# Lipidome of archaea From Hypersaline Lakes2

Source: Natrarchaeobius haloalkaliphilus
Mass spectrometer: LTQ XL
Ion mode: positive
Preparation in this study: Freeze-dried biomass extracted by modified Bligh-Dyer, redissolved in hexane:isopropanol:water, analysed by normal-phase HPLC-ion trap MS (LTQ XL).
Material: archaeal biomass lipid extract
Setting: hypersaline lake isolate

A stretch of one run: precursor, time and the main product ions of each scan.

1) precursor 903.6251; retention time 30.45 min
313.275(100)|357.325(82)|679.582(76)|309.208(76)|265.209(64)|353.376(61)|859.465(52)|815.556(50)|441.264(48)|397.239(47)|221.219(39)|485.321(37)|816.711(33)|529.345(30)

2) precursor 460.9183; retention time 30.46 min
340.372(100)|452.464(35)|348.902(35)|243.290(13)|221.156(11)|133.131(7)|313.373(7)|199.221(6)|265.315(6)|177.179(6)|287.250(5)|363.758(4)|357.350(4)|319.757(4)

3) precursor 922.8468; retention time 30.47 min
903.671(100)|904.634(50)|905.678(14)|357.272(6)|265.221(4)|309.296(4)|679.474(4)|313.260(4)|353.306(4)|441.373(3)|397.412(3)|221.232(2)|906.751(2)|859.656(2)

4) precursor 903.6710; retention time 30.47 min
357.262(100)|679.522(98)|313.269(89)|265.265(82)|353.322(72)|859.649(66)|397.412(60)|309.294(59)|441.274(56)|815.742(52)|221.158(38)|680.430(35)|860.677(32)|529.359(31)

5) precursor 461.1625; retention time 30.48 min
340.235(100)|340.976(45)|452.344(42)|348.838(35)|453.051(18)|243.158(15)|221.140(13)|229.809(11)|177.228(11)|133.072(10)|319.970(10)|363.928(10)|357.322(9)|313.295(9)

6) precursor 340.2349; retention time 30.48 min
199.255(100)|221.127(94)|243.137(80)|177.177(77)|133.132(52)|89.084(28)|243.836(21)|221.984(16)|287.301(10)|265.279(7)|178.191(5)|195.121(5)|134.166(3)|146.173(2)

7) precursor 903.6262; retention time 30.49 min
679.532(100)|357.342(91)|313.264(70)|859.706(66)|265.287(63)|353.224(62)|397.302(58)|529.394(51)|485.392(43)|815.803(42)|441.437(38)|221.269(35)|573.457(35)|639.457(27)

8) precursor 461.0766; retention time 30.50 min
452.505(100)|348.897(91)|221.246(30)|229.775(19)|133.108(18)|357.230(16)|265.241(15)|363.781(14)|177.142(13)|199.181(12)|439.001(12)|287.101(10)|415.286(8)|273.883(8)

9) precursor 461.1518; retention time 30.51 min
340.401(100)|348.867(33)|243.286(11)|221.118(9)|319.920(7)|177.194(7)|265.291(7)|357.283(6)|249.212(6)|207.784(5)|199.118(5)|363.699(4)|287.283(4)|416.933(4)

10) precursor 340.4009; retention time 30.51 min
243.279(100)|133.164(42)|177.202(37)|296.252(22)|265.328(16)|318.968(12)|318.214(8)|287.231(7)|124.093(2)|309.238(2)

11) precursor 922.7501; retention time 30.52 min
903.634(100)|904.698(52)|905.703(13)|357.299(6)|313.282(5)|353.254(4)|679.459(4)|309.275(3)|397.278(3)|265.221(3)|221.198(3)|859.658(3)|906.770(3)|815.630(3)

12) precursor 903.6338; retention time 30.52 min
679.448(100)|357.321(96)|353.191(75)|313.337(63)|397.334(57)|859.811(56)|265.206(55)|815.737(53)|309.255(49)|221.229(43)|485.267(42)|680.463(38)|441.369(38)|771.431(32)

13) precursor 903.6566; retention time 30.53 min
357.351(100)|679.465(83)|309.246(74)|313.281(66)|265.230(66)|353.363(66)|397.407(58)|815.698(54)|859.710(53)|441.292(49)|221.104(44)|485.467(32)|885.404(30)|529.481(29)

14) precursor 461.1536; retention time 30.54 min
452.488(100)|348.939(95)|243.292(40)|221.251(38)|251.758(29)|341.656(27)|313.310(21)|363.929(20)|357.179(19)|319.843(17)|177.195(15)|265.126(14)|439.141(12)|415.419(9)

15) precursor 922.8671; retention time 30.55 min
903.638(100)|904.692(48)|905.653(13)|313.339(5)|357.295(5)|353.205(4)|309.209(4)|265.158(4)|679.479(3)|906.790(3)|397.386(3)|441.331(3)|859.699(2)|221.073(2)

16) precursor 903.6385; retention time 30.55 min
313.314(100)|679.485(87)|357.306(81)|353.271(63)|309.330(60)|265.247(50)|397.412(49)|441.372(49)|815.728(44)|859.682(40)|485.355(33)|221.168(31)|529.479(27)|860.667(25)

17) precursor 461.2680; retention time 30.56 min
452.241(100)|348.927(97)|452.991(39)|221.159(32)|243.116(30)|251.867(25)|320.062(21)|133.079(20)|313.390(20)|207.817(19)|249.140(19)|229.800(18)|357.289(16)|265.212(16)

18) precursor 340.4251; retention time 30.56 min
221.273(100)|177.195(69)|133.089(41)|155.194(17)|296.289(15)|287.268(6)|195.232(4)|134.035(3)|309.134(3)|222.263(3)|244.246(2)

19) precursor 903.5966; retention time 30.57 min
357.340(100)|679.465(99)|313.350(77)|309.285(64)|265.173(58)|397.371(57)|353.151(55)|859.732(53)|485.353(49)|441.321(44)|815.688(42)|573.500(39)|221.232(35)|816.626(25)

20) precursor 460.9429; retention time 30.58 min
340.424(100)|348.896(36)|452.466(35)|221.281(14)|251.818(9)|453.199(9)|199.247(8)|363.861(7)|313.392(7)|357.220(7)|319.763(5)|265.295(5)|439.024(5)|273.770(4)

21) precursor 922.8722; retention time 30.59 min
903.588(100)|904.630(45)|905.655(15)|357.260(5)|313.256(5)|309.310(4)|353.230(4)|265.214(4)|679.490(4)|397.369(4)|441.301(3)|221.155(3)|906.731(3)|485.377(3)

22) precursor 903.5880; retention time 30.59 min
679.487(100)|357.356(80)|859.587(72)|313.377(69)|397.375(51)|815.599(51)|353.258(45)|309.279(43)|441.389(39)|221.190(37)|265.279(36)|529.429(35)|485.440(31)|680.532(31)

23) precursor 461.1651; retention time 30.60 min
452.488(100)|348.937(97)|251.761(22)|133.071(19)|199.176(17)|249.170(17)|313.239(15)|177.087(15)|363.966(13)|319.837(13)|207.850(13)|357.165(13)|265.203(12)|438.895(11)

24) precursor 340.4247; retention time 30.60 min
221.275(100)|177.157(80)|133.169(48)|318.314(29)|296.325(25)|89.086(21)|265.151(12)|286.927(6)|309.202(6)|195.158(4)|265.831(4)|319.126(2)

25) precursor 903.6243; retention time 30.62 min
357.338(100)|679.585(68)|309.289(57)|353.328(56)|397.214(51)|859.738(48)|815.575(47)|265.217(40)|529.385(32)|441.296(31)|485.287(28)|816.634(26)|771.245(26)|221.135(21)

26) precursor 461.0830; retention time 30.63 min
348.937(100)|452.360(99)|221.132(29)|453.142(28)|243.152(26)|251.865(23)|319.933(22)|199.248(22)|133.153(21)|265.221(19)|341.372(19)|363.981(17)|229.874(16)|313.293(16)

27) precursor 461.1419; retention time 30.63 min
452.466(100)|348.924(79)|221.236(28)|251.788(22)|249.278(21)|133.147(20)|357.220(17)|319.972(16)|363.921(16)|313.383(14)|199.203(14)|177.079(14)|265.152(12)|380.345(11)

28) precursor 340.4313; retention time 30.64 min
199.229(100)|243.152(72)|177.189(65)|133.141(38)|89.081(23)|243.785(19)|265.301(18)|296.232(6)|222.262(5)|287.151(4)|195.147(3)|134.061(2)

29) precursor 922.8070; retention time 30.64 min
903.649(100)|904.680(48)|905.691(12)|357.230(5)|309.219(4)|679.473(4)|353.229(4)|265.182(3)|313.341(3)|397.299(3)|906.700(3)|221.278(3)|441.251(2)|529.396(2)

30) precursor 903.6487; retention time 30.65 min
357.279(100)|679.468(93)|313.207(77)|815.575(63)|859.701(60)|309.244(60)|441.351(54)|353.306(53)|397.336(50)|265.189(45)|529.297(43)|485.435(30)|771.522(28)|358.408(26)

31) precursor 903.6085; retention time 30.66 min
679.615(100)|357.188(93)|313.340(77)|859.639(63)|265.185(62)|309.257(61)|353.334(59)|441.379(58)|815.684(51)|485.429(47)|573.434(43)|221.266(42)|397.473(33)|529.285(30)

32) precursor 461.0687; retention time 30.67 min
340.261(100)|348.944(47)|340.913(35)|221.240(15)|251.837(11)|341.957(10)|313.296(9)|133.154(9)|319.957(9)|265.193(9)|229.886(8)|363.987(8)|357.245(8)|207.790(7)

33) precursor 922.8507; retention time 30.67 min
903.601(100)|904.677(52)|905.683(15)|357.236(5)|313.299(5)|679.420(5)|265.184(4)|309.283(4)|397.334(4)|353.231(4)|441.302(3)|221.170(3)|906.690(3)|485.328(2)

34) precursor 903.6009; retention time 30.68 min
679.455(100)|357.259(84)|353.199(60)|859.703(59)|815.711(58)|221.206(57)|309.243(50)|265.306(45)|397.299(44)|485.319(39)|441.341(34)|529.428(33)|680.519(24)|617.431(21)

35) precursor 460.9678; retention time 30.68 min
340.423(100)|452.491(45)|348.912(41)|249.146(15)|243.284(13)|221.213(11)|251.741(10)|265.166(7)|313.322(7)|177.188(7)|357.323(7)|380.299(6)|229.746(6)|199.113(6)

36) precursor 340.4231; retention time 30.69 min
221.277(100)|243.244(82)|199.128(74)|133.173(40)|177.034(35)|296.319(21)|265.195(17)|155.076(16)|318.294(11)|318.898(8)|177.840(6)|134.132(5)|287.132(4)|239.271(4)

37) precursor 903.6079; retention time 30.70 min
357.260(100)|679.589(93)|815.538(67)|265.213(59)|353.311(55)|441.302(51)|859.729(48)|397.255(45)|485.491(38)|309.307(38)|680.603(34)|573.307(31)|771.576(27)|883.580(21)

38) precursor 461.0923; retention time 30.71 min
452.539(100)|348.766(71)|349.408(22)|251.732(21)|199.218(18)|313.364(18)|133.126(17)|357.212(16)|229.790(15)|363.850(14)|177.175(14)|439.167(13)|319.671(12)|265.133(11)

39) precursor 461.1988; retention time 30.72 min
340.408(100)|348.932(38)|452.186(34)|249.191(19)|453.067(12)|251.806(12)|221.262(10)|199.246(8)|133.157(8)|177.168(7)|380.248(7)|265.143(7)|453.965(7)|364.055(7)

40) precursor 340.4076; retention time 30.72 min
221.243(100)|199.097(89)|243.291(64)|177.114(52)|296.321(22)|318.896(11)|318.220(10)|286.986(6)|287.919(5)|178.191(2)

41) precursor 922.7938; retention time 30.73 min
903.613(100)|904.634(46)|905.727(14)|357.314(6)|313.316(5)|353.227(4)|309.191(3)|441.233(3)|265.262(3)|679.401(3)|397.373(3)|906.813(3)|815.652(2)|485.327(2)

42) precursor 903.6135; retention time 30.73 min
679.516(100)|357.388(97)|313.300(80)|353.346(63)|859.578(59)|815.708(58)|485.473(57)|309.327(50)|265.147(50)|397.154(48)|441.430(46)|529.351(34)|573.555(31)|885.734(29)

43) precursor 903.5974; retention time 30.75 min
679.494(100)|357.304(96)|313.284(92)|859.679(89)|815.547(75)|441.407(71)|353.300(68)|265.152(68)|309.297(67)|397.313(66)|221.224(50)|529.296(49)|485.347(39)|311.373(38)

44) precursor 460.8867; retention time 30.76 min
340.356(100)|348.917(33)|452.340(30)|221.246(14)|319.876(7)|251.748(7)|313.201(7)|133.117(6)|453.131(6)|341.332(6)|341.948(6)|229.758(6)|357.345(5)|199.182(5)

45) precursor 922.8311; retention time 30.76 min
903.618(100)|904.646(52)|905.670(16)|357.237(6)|679.513(4)|313.356(4)|353.263(4)|265.289(4)|309.215(4)|397.322(3)|906.695(3)|485.335(3)|441.382(2)|815.711(2)

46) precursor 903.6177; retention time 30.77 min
679.520(100)|313.195(94)|357.237(91)|859.672(88)|353.333(68)|815.527(60)|309.303(54)|265.150(53)|221.139(50)|397.280(48)|441.255(46)|860.704(32)|529.315(31)|485.418(31)

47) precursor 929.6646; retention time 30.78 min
679.469(100)|885.813(94)|841.628(72)|397.410(71)|339.228(67)|383.342(65)|529.442(61)|485.309(56)|441.358(55)|353.178(52)|309.186(52)|886.675(33)|883.689(25)|911.957(25)

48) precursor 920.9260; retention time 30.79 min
903.698(100)|904.604(46)|903.013(11)|905.695(10)|901.685(8)|357.324(7)|309.371(6)|313.238(5)|265.116(5)|679.470(5)|353.297(4)|397.315(4)|441.322(4)|883.354(3)

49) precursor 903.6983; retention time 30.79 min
679.491(100)|357.268(88)|313.248(75)|309.223(73)|883.683(69)|859.563(65)|815.653(58)|397.334(56)|265.307(55)|485.395(52)|353.311(47)|221.214(34)|529.381(34)|441.219(32)

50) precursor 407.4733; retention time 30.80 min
360.435(100)|361.417(23)

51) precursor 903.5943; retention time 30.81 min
357.312(100)|883.640(98)|859.408(95)|679.415(88)|815.677(84)|353.260(83)|313.376(75)|397.434(74)|309.252(66)|221.241(64)|441.246(60)|265.211(40)|529.473(38)|595.579(36)

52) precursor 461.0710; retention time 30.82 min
340.395(100)|452.275(41)|348.941(36)|221.259(15)|452.974(13)|243.248(11)|251.897(10)|363.899(8)|133.144(8)|451.256(8)|229.735(8)|265.150(7)|313.281(6)|357.199(6)

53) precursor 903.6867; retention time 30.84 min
679.520(100)|313.281(79)|357.238(73)|883.500(62)|309.306(52)|485.389(49)|353.237(47)|397.212(46)|859.659(44)|265.270(44)|815.593(28)|221.178(27)|441.459(27)|573.529(26)

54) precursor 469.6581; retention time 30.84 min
460.835(100)|451.341(10)|452.341(4)|459.113(3)|453.189(3)|348.912(2)

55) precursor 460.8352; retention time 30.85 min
340.358(100)|348.960(40)|452.345(34)|221.221(12)|251.839(11)|357.241(10)|453.058(10)|439.199(6)|313.286(6)|229.876(5)|287.130(5)|450.735(5)|265.082(5)|177.185(4)

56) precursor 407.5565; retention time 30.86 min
360.408(100)|361.326(23)|362.398(4)

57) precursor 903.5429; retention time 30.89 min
679.480(100)|313.338(81)|357.406(80)|883.545(74)|859.569(65)|815.740(62)|265.293(53)|529.425(48)|309.366(47)|353.296(42)|221.138(42)|441.330(39)|397.409(39)|485.359(38)

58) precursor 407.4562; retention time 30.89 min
360.365(100)|361.413(27)|362.395(3)

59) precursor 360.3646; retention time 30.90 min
343.177(100)|248.158(56)|315.076(34)|195.210(27)

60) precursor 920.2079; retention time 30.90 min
903.520(100)|904.686(42)|901.726(12)|883.588(8)|309.285(7)|357.277(6)|679.451(5)|353.309(5)|265.295(5)|900.945(5)|397.316(4)|441.345(4)|313.335(4)|221.163(4)

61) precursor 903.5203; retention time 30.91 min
357.217(100)|353.346(83)|859.672(80)|313.315(79)|679.477(75)|265.251(75)|883.592(69)|309.282(64)|815.705(51)|441.326(47)|355.285(45)|709.653(37)|485.483(32)|529.419(30)

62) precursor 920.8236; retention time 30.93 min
903.671(100)|904.663(41)|901.660(12)|883.582(6)|357.247(6)|905.683(6)|313.331(5)|679.505(5)|309.232(5)|397.310(5)|353.310(4)|265.276(4)|267.321(4)|485.395(3)

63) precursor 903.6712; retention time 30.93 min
313.388(100)|883.670(96)|679.533(91)|815.622(83)|265.252(79)|309.212(74)|357.377(68)|859.587(62)|397.356(60)|353.284(59)|441.256(57)|221.269(48)|884.637(47)|485.377(46)

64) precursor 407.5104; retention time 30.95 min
360.377(100)|361.383(25)|362.419(4)

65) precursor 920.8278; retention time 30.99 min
903.759(100)|904.670(47)|903.150(22)|901.735(18)|883.538(9)|905.770(7)|679.581(6)|353.311(5)|397.374(5)|357.359(5)|309.251(4)|884.532(4)|313.342(4)|265.274(4)

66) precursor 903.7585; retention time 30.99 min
357.185(100)|679.601(81)|313.309(73)|883.404(67)|397.334(61)|309.248(57)|265.201(55)|859.710(53)|815.613(50)|485.481(49)|353.313(46)|221.065(38)|884.617(37)|441.401(32)

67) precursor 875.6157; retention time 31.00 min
285.341(100)|679.465(94)|329.101(65)|831.512(61)|265.230(60)|353.333(55)|787.643(49)|441.297(48)|397.436(45)|309.207(40)|485.395(39)|529.386(35)|221.244(33)|680.676(27)

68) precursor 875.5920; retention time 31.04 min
329.237(100)|679.528(76)|787.520(65)|265.198(58)|353.327(56)|309.272(54)|831.634(54)|441.413(48)|397.287(40)|743.634(29)|617.486(27)|529.283(27)|680.475(26)|788.653(24)

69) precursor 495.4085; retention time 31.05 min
327.224(100)|301.230(67)|133.109(51)|257.213(35)|177.228(31)|407.437(23)|221.106(22)|451.362(14)|309.299(13)|328.374(12)|265.190(9)|302.273(9)|117.125(9)|213.086(8)

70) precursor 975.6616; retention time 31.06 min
385.331(100)|723.534(84)|931.660(74)|341.381(64)|397.233(48)|887.633(47)|309.261(45)|353.339(42)|529.493(39)|441.422(34)|265.135(34)|386.300(34)|843.765(29)|221.216(28)

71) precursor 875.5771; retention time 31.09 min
679.429(100)|329.352(62)|265.315(56)|397.433(52)|831.526(51)|285.286(47)|787.646(47)|353.305(47)|309.188(44)|221.269(33)|441.229(30)|529.463(27)|680.634(27)|485.335(25)

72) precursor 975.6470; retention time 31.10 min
931.766(100)|385.374(92)|341.329(85)|723.515(72)|887.824(67)|485.337(57)|397.294(43)|353.316(42)|799.560(39)|309.165(37)|529.339(37)|265.313(33)|573.423(32)|661.397(29)

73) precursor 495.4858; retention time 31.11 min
327.262(100)|301.198(57)|133.124(47)|257.245(34)|177.159(30)|407.464(28)|451.401(15)|302.215(12)|328.315(11)|309.310(11)|265.174(10)|239.301(6)|452.417(5)|283.233(4)

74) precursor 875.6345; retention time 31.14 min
679.537(100)|265.159(77)|309.304(76)|397.255(72)|831.651(72)|285.298(63)|329.150(63)|221.158(46)|441.162(45)|787.593(38)|353.382(36)|529.369(30)|485.422(29)|832.786(25)

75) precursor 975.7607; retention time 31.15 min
385.239(100)|723.504(97)|341.394(92)|931.676(91)|309.264(86)|353.410(74)|887.690(72)|397.427(62)|441.329(61)|529.260(48)|265.088(44)|485.440(44)|573.334(42)|623.507(40)

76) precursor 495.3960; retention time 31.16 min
327.322(100)|301.294(60)|133.143(45)|257.223(33)|177.199(29)|407.344(23)|221.221(22)|451.376(16)|328.388(13)|309.271(12)|302.318(12)|265.258(10)|408.404(7)|258.314(6)

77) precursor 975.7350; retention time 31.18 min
385.388(100)|723.511(75)|341.280(59)|887.642(54)|931.664(47)|397.273(45)|353.336(42)|573.460(35)|485.413(31)|265.177(31)|309.346(30)|441.357(29)|529.286(29)|667.594(24)

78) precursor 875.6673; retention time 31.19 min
329.237(100)|679.604(85)|285.351(78)|309.240(61)|831.661(61)|353.306(55)|397.289(54)|441.413(49)|265.225(48)|787.559(48)|680.622(29)|485.353(29)|573.469(24)|655.618(24)

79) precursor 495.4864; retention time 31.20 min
327.264(100)|301.244(59)|133.040(45)|257.221(36)|177.184(26)|407.471(25)|221.169(20)|451.457(14)|302.308(13)|328.317(12)|309.316(10)|265.255(9)|213.138(7)|239.221(5)

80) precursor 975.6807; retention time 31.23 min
385.451(100)|341.314(80)|309.291(60)|265.280(57)|887.686(50)|723.562(49)|931.701(48)|353.259(45)|397.417(43)|573.415(38)|441.313(37)|485.397(34)|932.705(29)|661.470(25)

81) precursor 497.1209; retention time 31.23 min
370.921(100)|488.585(32)|355.950(30)|221.124(21)|243.305(18)|229.892(18)|177.207(18)|273.761(18)|199.234(15)|251.769(14)|475.120(12)|385.267(12)|476.354(9)|371.951(9)

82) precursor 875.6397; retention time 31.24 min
679.426(100)|329.164(74)|285.351(71)|397.301(64)|309.185(63)|787.652(59)|353.395(50)|831.668(50)|265.264(42)|441.280(31)|743.649(28)|549.236(27)|221.173(27)|485.408(26)

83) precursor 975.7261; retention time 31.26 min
385.341(100)|723.449(93)|341.411(89)|309.340(78)|353.271(57)|265.241(52)|573.424(52)|887.561(47)|931.717(46)|529.361(44)|441.334(42)|485.309(39)|221.139(36)|693.354(31)

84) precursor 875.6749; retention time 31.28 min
679.539(100)|329.217(93)|309.291(81)|831.652(73)|285.293(68)|787.643(66)|353.312(62)|397.255(52)|265.215(44)|485.395(43)|567.468(38)|177.187(36)|221.118(33)|593.376(29)

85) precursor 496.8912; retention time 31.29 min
362.436(100)|370.757(44)|488.478(18)|221.162(18)|229.824(13)|355.785(13)|265.226(10)|385.381(9)|133.119(9)|341.218(9)|333.931(7)|273.957(7)|243.104(6)|377.880(5)

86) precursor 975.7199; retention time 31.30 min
385.360(100)|341.357(89)|723.534(79)|887.720(56)|309.313(54)|931.716(51)|353.226(50)|397.287(48)|485.399(48)|265.228(48)|529.498(47)|573.337(41)|843.643(32)|221.232(32)

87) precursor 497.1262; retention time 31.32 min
362.329(100)|370.936(84)|363.004(37)|221.247(23)|355.991(23)|488.338(20)|251.748(14)|243.270(14)|385.279(12)|177.182(11)|273.730(11)|265.237(11)|133.083(10)|377.934(8)

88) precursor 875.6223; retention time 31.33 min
679.527(100)|831.626(90)|285.151(85)|397.306(83)|309.243(79)|329.318(76)|265.204(69)|787.704(60)|353.396(51)|221.120(49)|485.390(47)|529.419(47)|573.554(31)|441.335(30)

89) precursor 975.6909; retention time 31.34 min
723.548(100)|887.715(93)|341.306(88)|385.426(76)|931.744(73)|309.363(65)|485.379(56)|265.250(55)|353.237(46)|932.716(43)|529.465(41)|573.479(40)|221.247(37)|397.378(35)

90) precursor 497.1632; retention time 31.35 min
362.441(100)|370.879(63)|221.261(20)|488.686(19)|229.777(18)|355.813(15)|265.296(13)|251.766(10)|133.149(9)|341.420(8)|273.807(8)|385.349(8)|243.151(7)|199.243(7)

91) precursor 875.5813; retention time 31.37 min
329.234(100)|679.458(92)|285.271(78)|831.620(64)|309.177(54)|485.384(52)|832.595(51)|787.570(51)|353.162(45)|221.235(40)|397.274(39)|441.384(35)|529.408(33)|743.661(27)
